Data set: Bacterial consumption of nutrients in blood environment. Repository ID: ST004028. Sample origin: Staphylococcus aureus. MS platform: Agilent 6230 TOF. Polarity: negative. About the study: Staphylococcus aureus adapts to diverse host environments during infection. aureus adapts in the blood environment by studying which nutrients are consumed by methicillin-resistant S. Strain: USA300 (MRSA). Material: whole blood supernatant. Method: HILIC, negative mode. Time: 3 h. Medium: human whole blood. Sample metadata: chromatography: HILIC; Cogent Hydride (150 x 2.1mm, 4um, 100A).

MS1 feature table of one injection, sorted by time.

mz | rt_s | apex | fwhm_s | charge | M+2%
239.017 | 613 | 3.2e4 | 13 | 1 | -
266.938 | 613 | 1.0e4 | 16 | - | -
1038.007 | 613 | 7.6e3 | 43 | - | -
334.927 | 613 | 6.4e3 | 26 | - | -
480.935 | 613 | 6.3e3 | 12 | - | -
159.063 | 614 | 6.6e3 | 79 | - | -
256.953 | 614 | 6.3e3 | 26 | - | -
498.914 | 614 | 6.1e3 | 72 | - | -
339.227 | 615 | 2.6e4 | 127 | - | -
696.775 | 615 | 6.2e3 | 53 | - | -
111.861 | 616 | 1.0e4 | 10 | - | -
296.977 | 616 | 7.7e3 | 58 | - | -
650.515 | 617 | 1.0e4 | 70 | - | -
283.007 | 617 | 8.3e3 | 59 | - | -
253.093 | 618 | 1.9e4 | 32 | - | -
820.722 | 618 | 6.5e3 | 53 | - | -
207.087 | 619 | 1.1e4 | 36 | - | -
300.068 | 619 | 6.6e3 | 13 | - | -
265.942 | 621 | 7.6e3 | 10 | - | -
522.322 | 621 | 6.9e3 | 56 | - | -
135.970 | 622 | 3.3e4 | 147 | - | -
495.302 | 622 | 1.7e4 | 53 | 1 | 48
379.154 | 622 | 6.1e3 | 51 | - | -
155.008 | 623 | 9.8e3 | 9 | - | -
270.077 | 623 | 9.3e3 | 21 | - | -
813.469 | 624 | 3.5e4 | 62 | 1 | 21
649.512 | 624 | 2.2e4 | 72 | - | -
474.842 | 624 | 1.1e4 | 92 | - | -
251.099 | 624 | 8.2e3 | 16 | - | -
629.380 | 624 | 6.9e3 | 57 | - | -
393.171 | 624 | 6.4e3 | 76 | - | -
145.971 | 625 | 2.2e4 | 87 | - | -
694.777 | 625 | 1.0e4 | 75 | - | -
1022.581 | 626 | 8.7e3 | 12 | - | -
1065.925 | 626 | 8.3e3 | 67 | - | -
214.957 | 626 | 6.3e3 | 18 | - | -
301.999 | 626 | 6.1e3 | 22 | - | -
326.186 | 627 | 7.7e3 | 97 | - | -
558.804 | 628 | 1.0e4 | 71 | - | -
226.051 | 628 | 9.4e3 | 45 | - | -
270.880 | 628 | 7.3e3 | 47 | - | -
684.756 | 628 | 6.5e3 | 59 | - | -
726.735 | 628 | 6.5e3 | 22 | - | -
542.830 | 629 | 1.0e4 | 87 | - | -
778.740 | 630 | 7.6e3 | 93 | - | -
300.074 | 630 | 7.3e3 | 25 | - | -
349.101 | 631 | 1.2e4 | 29 | - | -
351.091 | 631 | 9.4e3 | 32 | - | -
120.928 | 632 | 6.9e3 | 42 | - | -
331.002 | 633 | 9.0e3 | 33 | - | -
1037.991 | 633 | 7.5e3 | 6 | - | -
270.072 | 633 | 7.2e3 | 12 | - | -
182.028 | 634 | 1.0e4 | 19 | - | -
271.076 | 634 | 9.0e3 | 24 | - | -
66.001 | 634 | 6.2e3 | 41 | - | -
269.085 | 635 | 3.5e4 | 21 | - | -
310.115 | 635 | 1.1e4 | 19 | - | -
762.765 | 635 | 8.8e3 | 92 | - | -
99.972 | 635 | 7.4e3 | 31 | - | -
856.751 | 635 | 7.2e3 | 93 | - | -
216.019 | 635 | 6.1e3 | 23 | - | -
176.843 | 636 | 1.1e4 | 98 | - | -
332.990 | 636 | 1.0e4 | 10 | - | -
211.079 | 636 | 7.7e3 | 23 | - | -
628.793 | 636 | 7.1e3 | 99 | - | -
672.844 | 636 | 6.6e3 | 25 | - | -
379.143 | 636 | 6.5e3 | 10 | - | -
286.075 | 637 | 8.0e3 | 8 | - | -
378.102 | 638 | 2.9e4 | 19 | - | -
223.076 | 638 | 1.7e4 | 9 | - | -
264.110 | 638 | 7.4e3 | 18 | - | -
214.960 | 638 | 7.0e3 | 8 | - | -
193.082 | 638 | 6.9e3 | 89 | - | -
449.268 | 638 | 6.2e3 | 69 | - | -
476.842 | 638 | 6.1e3 | 96 | - | -
792.852 | 639 | 7.3e3 | 22 | - | -
772.791 | 640 | 1.1e4 | 93 | - | -
307.067 | 640 | 8.7e3 | 18 | - | -
265.942 | 641 | 8.7e3 | 11 | - | -
552.857 | 642 | 2.2e4 | 95 | - | -
212.918 | 642 | 1.2e4 | 10 | - | -
250.128 | 642 | 1.2e4 | 14 | - | -
746.786 | 642 | 7.2e3 | 38 | - | -
846.728 | 642 | 6.6e3 | 85 | - | -
188.915 | 642 | 6.3e3 | 83 | - | -
1021.612 | 643 | 1.0e4 | 20 | - | -
225.059 | 643 | 7.2e3 | 20 | - | -
213.941 | 644 | 2.4e4 | 44 | - | -
251.099 | 644 | 6.8e3 | 11 | - | -
196.025 | 644 | 6.3e3 | 49 | - | -
186.917 | 645 | 1.2e4 | 124 | - | -
626.791 | 645 | 1.0e4 | 94 | - | -
302.001 | 645 | 7.0e3 | 30 | - | -
696.776 | 645 | 6.1e3 | 22 | - | -
484.870 | 646 | 2.6e4 | 112 | - | -
254.905 | 646 | 1.2e4 | 103 | - | -
406.856 | 646 | 1.0e4 | 112 | - | -
180.840 | 646 | 8.1e3 | 68 | - | -
409.182 | 646 | 6.9e3 | 8 | - | -
322.893 | 648 | 1.2e4 | 93 | - | -
